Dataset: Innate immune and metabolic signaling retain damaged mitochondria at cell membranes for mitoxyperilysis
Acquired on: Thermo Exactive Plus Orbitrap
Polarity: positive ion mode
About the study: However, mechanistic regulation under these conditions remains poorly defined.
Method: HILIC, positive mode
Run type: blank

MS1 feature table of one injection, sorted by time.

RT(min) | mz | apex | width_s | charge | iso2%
6.59 | 137.0946 | 1.4e6 | 19 | 1 | -
6.59 | 312.2887 | 9.4e5 | 19 | - | -
6.59 | 295.2620 | 3.8e5 | 14 | - | -
6.59 | 141.0849 | 3.2e5 | 29 | 1 | -
6.59 | 238.1542 | 2.6e5 | 14 | - | -
6.59 | 221.1490 | 2.6e5 | 14 | - | -
6.59 | 326.2677 | 1.9e5 | 21 | - | -
6.59 | 153.0908 | 1.6e5 | 52 | - | -
6.59 | 125.0957 | 1.5e5 | 34 | - | -
6.59 | 169.0853 | 1.5e5 | 81 | - | -
6.59 | 183.1013 | 1.2e5 | 24 | - | -
6.59 | 141.0905 | 1.1e5 | 12 | - | -
6.59 | 111.0439 | 9.0e4 | 31 | - | -
6.59 | 68.0367 | 8.9e4 | 12 | - | -
6.59 | 244.1730 | 8.7e4 | 17 | - | -
6.59 | 180.1004 | 8.4e4 | 17 | - | -
6.59 | 171.1013 | 8.3e4 | 48 | - | -
6.59 | 181.0717 | 8.0e4 | 33 | - | -
6.59 | 123.0664 | 7.6e4 | 36 | - | -
6.63 | 342.2626 | 1.7e5 | 21 | - | -
6.63 | 169.0841 | 1.4e5 | 26 | - | -
6.63 | 209.1379 | 1.1e5 | 31 | - | -
6.63 | 205.1543 | 9.9e4 | 24 | - | -
6.63 | 70.0399 | 7.6e4 | 38 | - | -
6.67 | 135.0789 | 1.7e6 | 10 | 1 | -
6.67 | 98.0473 | 1.7e6 | 14 | 1 | -
6.67 | 72.0681 | 1.6e6 | 17 | - | -
6.67 | 68.0495 | 1.4e6 | 10 | - | -
6.67 | 112.0629 | 1.0e6 | 10 | - | -
6.67 | 76.0392 | 1.0e6 | 10 | - | -
6.67 | 165.0768 | 9.1e5 | 19 | 1 | -
6.67 | 113.0707 | 8.5e5 | 17 | - | -
6.67 | 120.0555 | 7.3e5 | 17 | - | -
6.67 | 100.0391 | 7.3e5 | 10 | - | -
6.67 | 156.0765 | 7.3e5 | 19 | - | -
6.67 | 95.0602 | 6.7e5 | 17 | - | -
6.67 | 115.0500 | 6.6e5 | 17 | - | -
6.67 | 140.0578 | 5.6e5 | 10 | - | -
6.67 | 126.0659 | 5.1e5 | 19 | - | -
6.67 | 95.0238 | 5.1e5 | 12 | - | -
6.67 | 149.0945 | 5.0e5 | 19 | - | -
6.67 | 96.0555 | 4.8e5 | 10 | - | -
6.67 | 79.0290 | 4.1e5 | 10 | - | -
6.67 | 69.0447 | 3.9e5 | 17 | - | -
6.67 | 121.0633 | 3.7e5 | 19 | - | -
6.67 | 96.0680 | 3.2e5 | 26 | - | -
6.67 | 66.0339 | 3.1e5 | 31 | - | -
6.67 | 111.0790 | 3.1e5 | 10 | - | -
6.67 | 142.0973 | 3.1e5 | 12 | - | -
6.67 | 111.0663 | 3.0e5 | 14 | - | -
6.67 | 75.0552 | 2.5e5 | 17 | - | -
6.67 | 84.0443 | 2.4e5 | 14 | - | -
6.67 | 97.0395 | 1.9e5 | 19 | - | -
6.67 | 61.0479 | 1.9e5 | 17 | - | -
6.67 | 111.1166 | 1.8e5 | 19 | - | -
6.67 | 117.0657 | 1.7e5 | 48 | - | -
6.67 | 108.0554 | 1.7e5 | 14 | - | -
6.67 | 109.0633 | 1.5e5 | 26 | - | -
6.67 | 71.0603 | 1.4e5 | 19 | - | -
6.67 | 144.0765 | 1.3e5 | 17 | - | -
6.67 | 127.0499 | 1.1e5 | 14 | - | -
6.67 | 73.0647 | 1.1e5 | 81 | - | -
6.67 | 74.0474 | 8.6e4 | 19 | - | -
6.67 | 166.0607 | 7.9e4 | 14 | - | -
6.67 | 86.0365 | 7.7e4 | 12 | - | -
6.67 | 193.0716 | 7.5e4 | 29 | - | -
6.71 | 123.1148 | 1.4e5 | 60 | - | -
6.83 | 116.1069 | 1.8e5 | 169 | - | -
6.83 | 130.0650 | 1.1e5 | 129 | - | -
6.83 | 315.2029 | 7.5e4 | 19 | - | -
6.87 | 346.2213 | 1.1e6 | 26 | 1 | -
6.87 | 87.0916 | 4.7e5 | 10 | - | -
6.87 | 113.1072 | 9.2e4 | 12 | - | -
6.99 | 165.0769 | 5.3e5 | 17 | - | -
7.03 | 521.3345 | 3.4e5 | 14 | 1 | 34
7.03 | 256.8498 | 2.7e5 | 24 | - | -
7.03 | 265.1953 | 1.7e5 | 12 | - | -
7.07 | 485.3576 | 1.3e6 | 14 | 1 | -
7.07 | 384.7709 | 8.0e5 | 17 | 2 | -
7.07 | 367.1318 | 5.3e5 | 41 | 1 | -
7.07 | 133.0646 | 1.8e5 | 36 | - | -
7.07 | 108.0806 | 1.5e5 | 187 | - | -
7.07 | 390.2476 | 1.3e5 | 31 | - | -
7.07 | 153.0908 | 1.3e5 | 31 | - | -
7.07 | 291.1007 | 1.1e5 | 52 | - | -
7.07 | 399.2494 | 9.7e4 | 76 | - | -
7.07 | 260.1850 | 9.0e4 | 19 | - | -
7.07 | 604.3829 | 8.2e4 | 88 | - | -
7.15 | 94.0525 | 1.1e6 | 12 | - | -
7.15 | 112.0630 | 6.7e5 | 7 | - | -
7.15 | 100.0392 | 5.0e5 | 7 | - | -
7.15 | 142.0610 | 4.4e5 | 26 | - | -
7.15 | 66.0339 | 3.4e5 | 19 | - | -
7.15 | 263.2363 | 1.5e5 | 33 | - | -
7.15 | 99.0440 | 1.5e5 | 33 | - | -
7.15 | 183.1014 | 1.5e5 | 43 | - | -
7.15 | 141.0770 | 1.2e5 | 36 | - | -
7.15 | 102.0661 | 1.2e5 | 40 | - | -
7.15 | 225.1481 | 8.7e4 | 152 | - | -
7.15 | 226.1182 | 8.7e4 | 38 | - | -
7.15 | 143.0926 | 8.3e4 | 28 | - | -
7.15 | 299.2846 | 8.2e4 | 19 | - | -
7.15 | 136.1120 | 8.0e4 | 199 | - | -
7.15 | 90.0548 | 8.0e4 | 60 | - | -
7.19 | 82.0482 | 8.3e5 | 12 | - | -
7.19 | 124.0764 | 8.2e5 | 14 | - | -
7.19 | 165.0769 | 7.6e5 | 10 | - | -
7.19 | 121.0634 | 5.6e5 | 29 | - | -
7.19 | 265.2519 | 3.5e5 | 33 | - | -
7.19 | 83.0495 | 3.3e5 | 19 | - | -
7.19 | 96.0555 | 3.2e5 | 19 | - | -
7.19 | 79.0290 | 3.1e5 | 10 | - | -
7.19 | 99.0790 | 3.1e5 | 10 | - | -
7.19 | 243.1346 | 2.3e5 | 29 | - | -
7.19 | 326.2679 | 2.0e5 | 33 | - | -
7.19 | 81.0698 | 1.9e5 | 12 | - | -
7.19 | 175.0977 | 1.8e5 | 12 | - | -
7.19 | 191.0926 | 1.5e5 | 33 | - | -
7.19 | 109.0634 | 1.4e5 | 36 | - | -
7.23 | 97.0760 | 1.1e6 | 12 | - | -
7.23 | 312.2889 | 7.2e5 | 14 | 1 | -
7.23 | 126.1024 | 6.7e5 | 31 | - | -
7.23 | 112.0868 | 5.8e5 | 14 | - | -
7.23 | 151.0977 | 4.4e5 | 28 | - | -
7.23 | 87.0916 | 4.0e5 | 12 | - | -
7.23 | 565.2833 | 3.4e5 | 19 | 1 | 90
7.23 | 176.0929 | 3.3e5 | 29 | - | -
7.23 | 99.0916 | 2.3e5 | 12 | - | -
7.23 | 70.0651 | 2.0e5 | 14 | - | -
7.23 | 139.0977 | 1.6e5 | 21 | - | -
7.23 | 153.0903 | 1.5e5 | 17 | - | -
7.23 | 203.1118 | 1.5e5 | 29 | - | -
7.23 | 86.0837 | 1.3e5 | 26 | - | -
7.23 | 227.2001 | 1.2e5 | 86 | - | -
7.23 | 123.0661 | 1.1e5 | 28 | - | -
7.23 | 216.1241 | 1.0e5 | 26 | - | -
7.23 | 489.1489 | 9.4e4 | 17 | - | -
7.23 | 152.1180 | 9.0e4 | 41 | - | -
7.23 | 164.1181 | 8.3e4 | 45 | - | -
7.23 | 179.1290 | 8.3e4 | 29 | - | -
7.23 | 273.0962 | 7.9e4 | 38 | - | -
7.23 | 394.3516 | 7.7e4 | 72 | - | -
7.27 | 194.1538 | 8.4e5 | 26 | 1 | -
7.27 | 133.0646 | 2.2e5 | 14 | - | -
7.27 | 253.1640 | 1.0e5 | 21 | - | -
7.27 | 507.1395 | 1.0e5 | 17 | - | -
7.27 | 249.1593 | 9.3e4 | 86 | - | -
7.31 | 168.1381 | 1.4e5 | 33 | - | -
7.35 | 148.0868 | 2.4e5 | 31 | - | -
7.35 | 188.0929 | 1.9e5 | 29 | - | -
7.39 | 202.1085 | 1.7e6 | 14 | - | -
7.39 | 137.0947 | 1.6e6 | 31 | - | -
7.39 | 136.0868 | 1.4e6 | 31 | 1 | -
7.39 | 112.0630 | 1.2e6 | 14 | - | -
7.39 | 269.2468 | 1.2e6 | 26 | 1 | -
7.39 | 120.0556 | 1.0e6 | 19 | - | -
7.39 | 126.0660 | 1.0e6 | 12 | - | -
7.39 | 100.0392 | 9.9e5 | 17 | - | -
7.39 | 115.0501 | 8.2e5 | 19 | - | -
7.39 | 137.0821 | 7.6e5 | 26 | - | -
7.39 | 243.1697 | 7.6e5 | 26 | 1 | -
7.39 | 140.0579 | 6.2e5 | 17 | - | -
7.39 | 83.0494 | 5.9e5 | 9 | - | -
7.39 | 181.1082 | 5.3e5 | 26 | - | -
7.39 | 99.0790 | 5.1e5 | 14 | - | -
7.39 | 134.0711 | 3.7e5 | 24 | - | -
7.39 | 295.2623 | 3.5e5 | 33 | 1 | -
7.39 | 84.0807 | 3.5e5 | 17 | - | -
7.39 | 238.1544 | 3.4e5 | 33 | - | -
7.39 | 142.0974 | 3.2e5 | 14 | - | -
7.39 | 111.0552 | 3.2e5 | 17 | - | -
7.39 | 299.2935 | 3.1e5 | 33 | - | -
7.39 | 153.0769 | 2.7e5 | 14 | - | -
7.39 | 166.1085 | 2.7e5 | 33 | - | -
7.39 | 93.0446 | 2.5e5 | 33 | - | -
7.39 | 97.0634 | 2.5e5 | 17 | - | -
7.39 | 147.0789 | 2.5e5 | 29 | - | -
7.39 | 152.0453 | 2.3e5 | 29 | - | -
7.39 | 220.1189 | 2.0e5 | 19 | - | -
7.39 | 125.0959 | 1.9e5 | 43 | - | -
7.39 | 197.1031 | 1.8e5 | 31 | - | -
7.39 | 175.0977 | 1.8e5 | 19 | - | -
7.39 | 189.1133 | 1.7e5 | 43 | - | -
7.39 | 139.0613 | 1.4e5 | 26 | - | -
7.39 | 129.0657 | 1.2e5 | 33 | - | -
7.39 | 177.0769 | 1.1e5 | 26 | - | -
7.39 | 223.1113 | 1.1e5 | 40 | - | -
7.39 | 109.0646 | 1.1e5 | 55 | - | -
7.39 | 151.1480 | 1.1e5 | 33 | - | -
7.39 | 159.0664 | 1.0e5 | 36 | - | -
7.39 | 150.0900 | 1.0e5 | 24 | - | -
7.39 | 219.0470 | 1.0e5 | 36 | - | -
7.39 | 219.2102 | 9.8e4 | 28 | - | -
7.39 | 163.1476 | 9.2e4 | 36 | - | -
7.39 | 285.2204 | 8.8e4 | 26 | - | -
7.39 | 221.1532 | 8.8e4 | 120 | - | -
7.39 | 406.7837 | 8.0e4 | 24 | - | -
7.43 | 122.0712 | 1.6e6 | 24 | - | -
7.43 | 112.0504 | 1.6e6 | 19 | - | -
7.43 | 165.0769 | 1.2e6 | 12 | - | -
7.43 | 74.0600 | 1.1e6 | 50 | - | -
7.43 | 76.0392 | 1.0e6 | 24 | - | -
7.43 | 145.1222 | 9.6e5 | 26 | 1 | -
7.43 | 138.0661 | 9.3e5 | 24 | - | -
7.43 | 156.0766 | 8.7e5 | 9 | - | -
7.43 | 124.0506 | 8.3e5 | 14 | - | -
7.43 | 149.0946 | 7.7e5 | 12 | - | -
7.43 | 138.1025 | 7.4e5 | 29 | - | -
7.43 | 95.0603 | 7.1e5 | 17 | - | -
7.43 | 125.0708 | 5.3e5 | 24 | - | -
7.43 | 154.0973 | 5.3e5 | 29 | - | -
7.43 | 72.0444 | 5.0e5 | 26 | - | -
7.43 | 96.0555 | 4.3e5 | 14 | - | -
7.43 | 83.0239 | 3.7e5 | 17 | - | -
7.43 | 79.0290 | 3.6e5 | 17 | - | -
7.43 | 69.0447 | 3.6e5 | 21 | - | -
7.43 | 66.0339 | 3.5e5 | 17 | - | -
7.43 | 109.1011 | 3.4e5 | 29 | - | -
7.43 | 95.0239 | 3.4e5 | 17 | - | -
7.43 | 108.0681 | 3.1e5 | 19 | - | -
7.43 | 256.8497 | 3.0e5 | 19 | - | -
7.43 | 96.0681 | 2.9e5 | 17 | - | -
7.43 | 100.0504 | 2.8e5 | 24 | - | -
7.43 | 97.0647 | 2.5e5 | 74 | - | -
7.43 | 95.0854 | 2.4e5 | 38 | - | -
7.43 | 84.0443 | 2.2e5 | 19 | - | -
7.43 | 143.1065 | 2.1e5 | 38 | - | -
7.43 | 162.0898 | 2.1e5 | 17 | - | -
7.43 | 111.0664 | 2.1e5 | 17 | - | -
7.43 | 155.1065 | 2.0e5 | 323 | - | -
7.43 | 87.0552 | 2.0e5 | 38 | - | -
7.43 | 141.0909 | 2.0e5 | 177 | - | -
7.43 | 108.0555 | 1.9e5 | 17 | - | -
7.43 | 113.0596 | 1.9e5 | 40 | - | -
7.43 | 111.1167 | 1.9e5 | 26 | - | -
7.43 | 97.0396 | 1.9e5 | 26 | - | -
7.43 | 82.0418 | 1.8e5 | 17 | - | -
7.43 | 237.2207 | 1.8e5 | 31 | - | -
7.43 | 123.0429 | 1.7e5 | 19 | - | -
7.43 | 182.0922 | 1.7e5 | 17 | - | -
7.43 | 114.0661 | 1.6e5 | 33 | - | -
7.43 | 282.1804 | 1.5e5 | 36 | - | -
7.43 | 136.0505 | 1.3e5 | 17 | - | -
7.43 | 94.0650 | 1.3e5 | 157 | - | -
7.43 | 247.2414 | 1.3e5 | 45 | - | -
7.43 | 154.0609 | 1.3e5 | 19 | - | -
7.43 | 97.1011 | 1.2e5 | 43 | - | -
7.43 | 129.0908 | 1.2e5 | 53 | - | -
7.43 | 209.0957 | 1.1e5 | 38 | - | -
7.43 | 157.1221 | 1.1e5 | 36 | - | -
7.43 | 193.0718 | 9.7e4 | 31 | - | -
7.43 | 164.0947 | 9.3e4 | 48 | - | -
7.47 | 113.0708 | 9.9e5 | 17 | - | -
7.47 | 111.0790 | 2.8e5 | 36 | - | -
7.47 | 111.0803 | 2.2e5 | 64 | - | -
7.47 | 152.0817 | 2.0e5 | 31 | - | -
7.47 | 117.0657 | 1.9e5 | 24 | - | -
7.47 | 521.3345 | 1.9e5 | 21 | - | -
7.47 | 71.0604 | 1.6e5 | 31 | - | -
7.47 | 73.0283 | 1.5e5 | 40 | - | -
7.47 | 164.0816 | 1.3e5 | 31 | - | -
7.47 | 92.0368 | 1.3e5 | 12 | - | -
7.47 | 118.0610 | 1.3e5 | 26 | - | -
7.47 | 171.1011 | 1.1e5 | 17 | - | -
7.47 | 523.3317 | 8.0e4 | 12 | - | -
7.51 | 217.1193 | 6.2e5 | 17 | - | -
7.51 | 316.2110 | 5.4e5 | 10 | - | -
7.51 | 185.1647 | 5.3e5 | 10 | - | -
7.51 | 178.1086 | 5.0e5 | 17 | - | -
7.51 | 165.1133 | 3.4e5 | 36 | - | -
7.51 | 192.1242 | 3.0e5 | 12 | - | -
7.51 | 153.1134 | 2.5e5 | 12 | - | -
7.51 | 203.1038 | 2.0e5 | 19 | - | -
7.51 | 164.0929 | 1.9e5 | 29 | - | -
7.51 | 206.1034 | 1.7e5 | 36 | - | -
7.51 | 231.1347 | 1.6e5 | 31 | - | -
7.55 | 200.1279 | 8.3e4 | 123 | - | -
7.59 | 165.0769 | 5.2e5 | 17 | - | -
7.59 | 196.1330 | 1.8e5 | 72 | - | -
7.59 | 153.0909 | 1.6e5 | 162 | - | -
7.59 | 255.2313 | 9.7e4 | 301 | - | -
7.63 | 257.1853 | 1.2e6 | 22 | 1 | -
7.63 | 226.1434 | 9.8e5 | 94 | 1 | -
7.63 | 170.1173 | 1.6e5 | 64 | - | -
7.63 | 169.0858 | 1.3e5 | 43 | - | -
7.63 | 172.0967 | 1.1e5 | 169 | - | -
7.63 | 476.3572 | 9.0e4 | 36 | - | -
7.67 | 184.1331 | 3.4e5 | 99 | - | -
7.67 | 126.0912 | 2.6e5 | 67 | - | -
7.67 | 255.1584 | 8.5e4 | 33 | - | -
7.71 | 166.1225 | 1.2e5 | 64 | - | -
7.75 | 360.2370 | 3.9e5 | 53 | 1 | -
7.75 | 337.1247 | 1.7e5 | 41 | - | -
7.75 | 163.1118 | 1.4e5 | 36 | - | -
7.75 | 186.1234 | 8.8e4 | 40 | - | -
7.79 | 185.1282 | 8.1e4 | 154 | - | -
7.79 | 115.0865 | 8.0e4 | 43 | - | -
7.79 | 269.2105 | 7.5e4 | 77 | - | -
7.83 | 177.1118 | 3.7e5 | 43 | - | -
7.83 | 212.1489 | 3.5e5 | 26 | - | -
7.87 | 133.0858 | 9.3e5 | 43 | 1 | -
7.87 | 240.1799 | 4.7e5 | 22 | - | -
7.87 | 117.1021 | 1.7e5 | 46 | - | -
7.87 | 90.0549 | 1.5e5 | 21 | - | -
7.91 | 171.1378 | 1.3e5 | 98 | - | -
7.91 | 376.2318 | 9.1e4 | 19 | - | -
7.91 | 416.2269 | 7.7e4 | 14 | - | -
7.99 | 84.0555 | 7.4e5 | 10 | - | -
7.99 | 112.0867 | 4.8e5 | 10 | - | -
7.99 | 217.1190 | 2.9e5 | 17 | - | -
7.99 | 153.1132 | 2.3e5 | 10 | - | -
7.99 | 192.1240 | 2.1e5 | 10 | - | -
7.99 | 100.0868 | 7.9e4 | 29 | - | -
8.03 | 173.0783 | 1.6e6 | 21 | 1 | -
8.03 | 168.1228 | 5.5e5 | 41 | - | -
8.03 | 203.1388 | 9.3e4 | 48 | - | -
8.07 | 284.2059 | 5.8e5 | 24 | 1 | -
8.07 | 208.1905 | 2.9e5 | 102 | - | -
8.07 | 163.0779 | 1.0e5 | 43 | - | -
8.07 | 429.1898 | 9.1e4 | 14 | - | -
8.11 | 256.1748 | 1.5e6 | 24 | 1 | -
8.15 | 87.0916 | 4.3e5 | 19 | - | -
8.15 | 167.1287 | 8.1e4 | 31 | - | -
8.19 | 143.0815 | 3.7e5 | 14 | - | -
8.23 | 581.1748 | 2.2e5 | 112 | - | -
8.23 | 328.2320 | 1.6e5 | 31 | - | -
8.27 | 151.0978 | 2.1e5 | 17 | - | -
8.31 | 137.0457 | 9.7e4 | 169 | - | -
8.35 | 582.1781 | 1.1e5 | 133 | - | -
8.35 | 229.1544 | 7.6e4 | 29 | - | -
8.39 | 141.1022 | 8.4e5 | 39 | 1 | -
8.39 | 159.1127 | 1.6e5 | 175 | - | -
8.39 | 201.1119 | 9.0e4 | 180 | - | -
8.43 | 89.0708 | 3.3e5 | 163 | - | -
8.43 | 69.0448 | 2.1e5 | 27 | - | -
8.43 | 215.1275 | 1.7e5 | 39 | - | -
8.43 | 315.2030 | 8.3e4 | 22 | - | -
8.51 | 90.0629 | 3.5e5 | 10 | - | -
8.51 | 179.1064 | 9.3e4 | 212 | - | -
8.51 | 163.1117 | 7.6e4 | 22 | - | -
8.55 | 327.2004 | 8.3e5 | 17 | 1 | -
8.55 | 349.1823 | 8.0e5 | 17 | 1 | -
8.55 | 157.0971 | 1.7e5 | 22 | - | -
8.55 | 116.0818 | 1.7e5 | 109 | - | -
8.55 | 111.0804 | 1.4e5 | 305 | - | -
8.55 | 244.1538 | 1.2e5 | 99 | - | -
8.55 | 230.1398 | 1.1e5 | 71 | - | -
8.59 | 521.3348 | 5.6e5 | 22 | 1 | 32
8.59 | 226.1798 | 4.9e5 | 22 | - | -
8.59 | 662.4988 | 2.4e5 | 22 | 1 | -
8.59 | 128.0705 | 2.2e5 | 168 | - | -
8.59 | 244.1902 | 1.9e5 | 22 | - | -
8.59 | 145.0971 | 8.5e4 | 44 | - | -
8.63 | 243.1824 | 1.3e6 | 22 | 2 | -
8.63 | 315.1430 | 8.8e5 | 39 | 1 | -
8.63 | 485.3578 | 3.1e5 | 27 | 1 | -
8.63 | 360.2007 | 2.4e5 | 29 | - | -
8.63 | 112.0868 | 2.0e5 | 20 | - | -
8.63 | 163.0772 | 1.3e5 | 15 | - | -
8.63 | 209.2010 | 1.0e5 | 95 | - | -
8.63 | 140.9592 | 9.3e4 | 27 | - | -
8.63 | 298.1358 | 9.0e4 | 46 | - | -
8.63 | 211.1326 | 8.1e4 | 204 | - | -
8.67 | 76.0393 | 5.8e5 | 10 | - | -
8.67 | 110.0712 | 4.1e5 | 17 | - | -
8.67 | 393.2086 | 3.5e5 | 17 | - | -
8.67 | 126.1025 | 3.2e5 | 17 | - | -
8.67 | 121.0527 | 2.3e5 | 17 | - | -
8.67 | 119.0815 | 2.2e5 | 20 | - | -
8.67 | 86.0838 | 1.7e5 | 15 | - | -
8.67 | 371.2266 | 1.5e5 | 12 | - | -
8.67 | 265.1953 | 9.4e4 | 24 | - | -
8.67 | 226.1070 | 9.1e4 | 153 | - | -
8.67 | 273.0963 | 7.6e4 | 436 | - | -
8.71 | 169.0857 | 1.7e5 | 348 | - | -
8.75 | 434.7792 | 3.9e5 | 37 | 2 | -
8.75 | 134.0811 | 3.1e5 | 61 | - | -
8.75 | 171.1127 | 1.4e5 | 24 | - | -
8.75 | 243.0988 | 1.3e5 | 15 | - | -
8.75 | 125.0960 | 1.2e5 | 419 | - | -
8.75 | 139.0752 | 1.2e5 | 147 | - | -
8.75 | 136.0756 | 7.8e4 | 290 | - | -
8.79 | 195.1226 | 1.2e6 | 32 | 1 | -
8.79 | 217.1044 | 9.2e5 | 39 | 1 | -
8.79 | 437.2349 | 1.7e5 | 15 | - | -
8.79 | 212.1643 | 1.1e5 | 22 | - | -
8.84 | 432.2795 | 8.7e5 | 12 | 1 | -
8.84 | 719.0557 | 1.6e5 | 85 | - | -
8.84 | 171.1014 | 1.2e5 | 424 | - | -
8.84 | 712.0649 | 1.0e5 | 54 | - | -
8.84 | 105.0901 | 8.6e4 | 85 | - | -
8.84 | 182.0811 | 8.4e4 | 85 | - | -
8.84 | 186.1124 | 7.8e4 | 94 | - | -
8.88 | 239.1485 | 1.1e6 | 29 | 1 | -
8.88 | 285.0463 | 7.5e5 | 83 | - | -
8.88 | 275.0939 | 1.9e5 | 80 | - | -
8.88 | 256.1747 | 1.5e5 | 24 | - | -
8.88 | 258.1694 | 1.0e5 | 134 | - | -
8.88 | 206.1383 | 1.0e5 | 27 | - | -
8.92 | 507.1397 | 3.6e5 | 71 | 1 | -
